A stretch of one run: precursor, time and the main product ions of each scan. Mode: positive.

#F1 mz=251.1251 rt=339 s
strong (>30%): 251.122
medium (5-30%): 90.968 170.048 212.002 248.053
weak (<5%): 155.142 155.999 193.080

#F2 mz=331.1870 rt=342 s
strong (>30%): 331.185
medium (5-30%): 96.921 207.120 215.117 230.922 247.225 255.226 278.986 307.030 308.129 329.159 329.205
weak (<5%): 238.200

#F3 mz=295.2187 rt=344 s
strong (>30%): 221.115 277.188 295.218
medium (5-30%): 138.063 165.048 179.100 193.124 221.056 222.125 241.197 255.222 278.180 279.236
weak (<5%): 293.128

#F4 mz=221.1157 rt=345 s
strong (>30%): 221.114
medium (5-30%): 111.048 160.094 165.056 175.113 176.037 193.109

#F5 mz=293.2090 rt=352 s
strong (>30%): 293.206
medium (5-30%): 90.062 116.075 221.125 277.114
weak (<5%): 233.120 291.174

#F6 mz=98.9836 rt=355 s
strong (>30%): 98.985

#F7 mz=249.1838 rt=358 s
strong (>30%): 193.120
medium (5-30%): 221.654

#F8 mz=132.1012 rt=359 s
strong (>30%): 86.094 132.100
medium (5-30%): 121.966

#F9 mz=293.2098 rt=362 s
strong (>30%): 293.206
medium (5-30%): 97.987 165.062 166.094 166.976 221.116 248.014 251.214 275.257

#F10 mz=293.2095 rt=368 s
strong (>30%): 293.207
medium (5-30%): 163.044 203.113 233.124 249.184 251.094 288.874
weak (<5%): 199.984

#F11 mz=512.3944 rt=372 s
strong (>30%): 255.228 312.292 512.395
medium (5-30%): 101.024 229.133 242.269 255.192 255.263 256.232 312.953 313.248 313.301 314.278 316.771 339.319 354.131 429.190 510.275

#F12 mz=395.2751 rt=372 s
strong (>30%): 276.905 290.882 304.918 308.138 332.226 371.071 379.268 393.220 393.306
medium (5-30%): 221.085

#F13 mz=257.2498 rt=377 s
strong (>30%): 191.940 197.126 198.985 207.089

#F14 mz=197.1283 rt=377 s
strong (>30%): 197.132
medium (5-30%): 179.115
weak (<5%): 98.057 154.068 156.117 157.146 169.138 195.048

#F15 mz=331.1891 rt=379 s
strong (>30%): 95.087 117.072 170.178 183.155 226.221 233.120 262.127 264.251 271.220 273.153 275.125 277.214 291.914 327.120 329.140
medium (5-30%): 268.889 281.253

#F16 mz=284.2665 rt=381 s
strong (>30%): 97.064 265.218 265.252
medium (5-30%): 85.092 101.064 135.119 154.139 157.123 165.165 167.145 177.168 181.161 185.086 191.181 205.193 229.081 247.227 248.254

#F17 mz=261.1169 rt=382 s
strong (>30%): 187.082 259.063 259.119

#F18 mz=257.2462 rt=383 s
strong (>30%): 85.104 159.142 196.855 197.062 197.128 205.018 238.219
medium (5-30%): 135.069

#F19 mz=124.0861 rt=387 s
strong (>30%): 124.087
medium (5-30%): 106.063

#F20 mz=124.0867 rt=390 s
strong (>30%): 124.085
medium (5-30%): 105.028

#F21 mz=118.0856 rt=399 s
strong (>30%): 118.085
medium (5-30%): 75.921

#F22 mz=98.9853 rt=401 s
strong (>30%): 98.985
medium (5-30%): 98.072 99.093

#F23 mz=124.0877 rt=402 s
strong (>30%): 124.089
medium (5-30%): 115.960

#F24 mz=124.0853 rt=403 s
strong (>30%): 124.088
medium (5-30%): 106.076

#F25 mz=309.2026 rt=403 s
strong (>30%): 309.206
medium (5-30%): 216.913 223.122 224.966 254.318 269.247 273.057 273.150 303.900 307.097 307.312
weak (<5%): 253.168 303.182

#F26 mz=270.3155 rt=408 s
strong (>30%): 80.951 111.116 151.078 156.950 172.974 193.197 230.145
medium (5-30%): 217.746

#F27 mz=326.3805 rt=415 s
strong (>30%): 326.383
medium (5-30%): 151.149 211.047 267.272 285.266 297.864 299.858 324.177

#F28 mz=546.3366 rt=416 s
strong (>30%): 263.042 319.113 375.165 431.243 487.286 488.304
medium (5-30%): 251.091 288.969 320.119 329.201 375.128 376.167 378.165 432.247 472.276 476.755 488.227 489.318

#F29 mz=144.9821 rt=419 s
strong (>30%): 121.966 144.981
medium (5-30%): 103.053 103.959 121.942 123.963 131.963
weak (<5%): 122.955

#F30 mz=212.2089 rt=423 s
strong (>30%): 86.095 95.088 109.103 183.147

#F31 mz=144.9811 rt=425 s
strong (>30%): 121.965 144.980
medium (5-30%): 121.937 131.932 131.955
weak (<5%): 103.955 122.965 123.959 124.164 135.087

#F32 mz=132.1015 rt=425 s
strong (>30%): 86.096 121.966 132.098
medium (5-30%): 118.964

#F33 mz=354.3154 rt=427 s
strong (>30%): 140.903 223.064 230.134 233.093 284.826 304.329 331.297 332.265 352.244 352.317 352.339
medium (5-30%): 227.956 343.771

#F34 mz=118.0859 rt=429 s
strong (>30%): 118.086
medium (5-30%): 98.944

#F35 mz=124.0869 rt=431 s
strong (>30%): 124.087
medium (5-30%): 91.001

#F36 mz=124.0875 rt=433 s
strong (>30%): 124.088
medium (5-30%): 123.081 124.032 124.044

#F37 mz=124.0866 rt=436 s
strong (>30%): 124.088
medium (5-30%): 115.968

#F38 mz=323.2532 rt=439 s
strong (>30%): 323.258
medium (5-30%): 139.146 263.230 319.174 321.242 321.272

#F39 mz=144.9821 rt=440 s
strong (>30%): 121.966 144.980
medium (5-30%): 103.947 118.055 131.965
weak (<5%): 131.941 132.968

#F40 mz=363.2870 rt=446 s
strong (>30%): 363.283
medium (5-30%): 178.974 250.976
weak (<5%): 286.254

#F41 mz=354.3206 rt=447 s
strong (>30%): 331.305
medium (5-30%): 151.110 176.063 230.142 230.197 236.999 259.070 265.251 296.247 304.871 304.999 313.285 332.315 333.220 333.306 338.340 339.263 352.312

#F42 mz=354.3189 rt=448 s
strong (>30%): 313.294 331.301
medium (5-30%): 85.103 99.063 121.055 169.049 204.123 230.122 265.224 308.080 314.304 319.268 332.303 352.147

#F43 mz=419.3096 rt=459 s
strong (>30%): 419.311
medium (5-30%): 146.021 149.022 183.944 221.906 221.940 244.146 276.880 321.141 344.212 417.183 417.353

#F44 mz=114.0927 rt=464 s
strong (>30%): 114.092
medium (5-30%): 89.953

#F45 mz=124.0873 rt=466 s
strong (>30%): 124.086
weak (<5%): 91.019

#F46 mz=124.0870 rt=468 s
strong (>30%): 124.069 124.086
medium (5-30%): 123.089 123.948 123.966

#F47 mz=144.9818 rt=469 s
strong (>30%): 121.965 144.985
medium (5-30%): 103.953 122.965 123.966 131.960
weak (<5%): 121.914 123.986

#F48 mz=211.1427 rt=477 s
strong (>30%): 153.092 154.076

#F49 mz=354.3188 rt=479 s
strong (>30%): 313.286 331.277 331.308
medium (5-30%): 97.102 162.107 203.181 222.049 295.288 312.205 329.287 329.315 333.299

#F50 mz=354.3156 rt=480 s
strong (>30%): 331.302 332.299 354.320
medium (5-30%): 129.067 131.092 136.060 145.107 237.173 245.238 267.204 289.251 297.798 313.282 314.281 331.274 333.302 349.310 352.139

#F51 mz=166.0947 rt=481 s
strong (>30%): 166.092
medium (5-30%): 124.073 124.095 125.085 142.970 149.073

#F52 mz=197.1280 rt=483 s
strong (>30%): 197.125
medium (5-30%): 80.947 91.051 98.047
weak (<5%): 169.123

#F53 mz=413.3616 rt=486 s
strong (>30%): 413.366
medium (5-30%): 109.101 213.120 227.199 277.268 285.282 331.330 349.337 353.284 364.709 397.289
weak (<5%): 283.121

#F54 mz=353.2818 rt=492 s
strong (>30%): 173.157 178.132 277.124 292.254 293.251 308.219 331.303 348.895 350.223 351.274 351.331
medium (5-30%): 351.169

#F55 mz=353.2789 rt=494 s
strong (>30%): 353.274
medium (5-30%): 107.055 170.036 182.095 222.057 230.130 247.207 285.017 334.266 335.174 350.135
weak (<5%): 349.306 350.323

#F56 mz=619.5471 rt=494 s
strong (>30%): 619.554
medium (5-30%): 211.999 227.935 230.918 235.124 237.189 245.942 267.028 309.957 331.953 333.950 352.033 352.925 393.978 395.964 476.012 478.986 540.006

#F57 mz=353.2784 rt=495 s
strong (>30%): 97.045 171.073 237.126 309.320 313.194 331.295 336.238
medium (5-30%): 209.083 251.243 336.334

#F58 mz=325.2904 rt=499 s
strong (>30%): 325.292
medium (5-30%): 97.106 115.051 201.193 249.236 267.266 285.286
weak (<5%): 123.114 303.289 304.920 323.109

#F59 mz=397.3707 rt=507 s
strong (>30%): 95.084 338.348
medium (5-30%): 97.090 107.077 111.116 113.130 123.097 138.025 195.005 233.136 251.224 279.950 280.302 282.282 296.283 339.325 380.359 395.355

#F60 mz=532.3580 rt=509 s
strong (>30%): 249.071 361.189 473.315
medium (5-30%): 164.931 209.191 233.108 250.060 251.067 301.042 301.139 305.126 362.185 417.250 473.198 474.316 475.315 495.292 509.783

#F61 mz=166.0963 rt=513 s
strong (>30%): 166.099
medium (5-30%): 124.084

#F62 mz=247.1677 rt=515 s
strong (>30%): 124.089
medium (5-30%): 167.988 205.067

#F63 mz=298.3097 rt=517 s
strong (>30%): 180.836 185.880 195.133 200.159 215.113 217.191 253.177 257.231 263.151 278.253 279.235 280.236

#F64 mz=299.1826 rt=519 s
strong (>30%): 107.088 155.093 253.195 256.114 262.034

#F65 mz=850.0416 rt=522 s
strong (>30%): 103.058 278.825 523.948 808.005 808.997
medium (5-30%): 175.129 219.111 247.992 456.173 460.998 521.965 655.987 675.990 684.005 711.152 726.909 808.954 850.033

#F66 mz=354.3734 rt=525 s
strong (>30%): 142.946 235.123 284.300 285.273 295.151
medium (5-30%): 251.965

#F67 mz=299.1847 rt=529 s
strong (>30%): 299.185
medium (5-30%): 125.129 236.118 239.215

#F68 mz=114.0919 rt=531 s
strong (>30%): 114.091
medium (5-30%): 96.081

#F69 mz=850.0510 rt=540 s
strong (>30%): 517.421 807.998 809.007 850.044
medium (5-30%): 228.911 291.930 320.913 358.094 359.014 359.931 372.139 423.030 441.307 563.933 563.970 675.985 791.970 805.489

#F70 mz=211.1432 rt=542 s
strong (>30%): 211.145
medium (5-30%): 112.124

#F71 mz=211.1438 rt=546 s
strong (>30%): 86.058 183.147 201.828

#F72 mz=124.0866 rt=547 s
strong (>30%): 124.086
weak (<5%): 105.954

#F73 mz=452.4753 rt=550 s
strong (>30%): 173.153 186.892 199.031 228.222 228.236 257.278 325.880 339.137 413.275
medium (5-30%): 101.056 183.062 252.188 263.092 284.838 378.033 396.185 411.113 415.286

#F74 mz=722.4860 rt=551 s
strong (>30%): 327.079 439.199 495.277 663.456 664.458
medium (5-30%): 195.138 328.071 383.152 384.150 440.211 496.274 551.292 551.331 551.490 607.401 608.400 665.470 685.415

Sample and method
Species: Staphylococcus epidermidis
Mass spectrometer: maXis
Preparation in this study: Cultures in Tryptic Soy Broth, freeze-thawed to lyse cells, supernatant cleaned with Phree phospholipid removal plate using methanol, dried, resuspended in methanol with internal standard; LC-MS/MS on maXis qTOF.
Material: bacterial culture supernatant extract
Extract: methanol
Setting: healthy human skin isolate
Medium: Tryptic Soy Broth
Data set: Staphylococcus healthy skin isolates
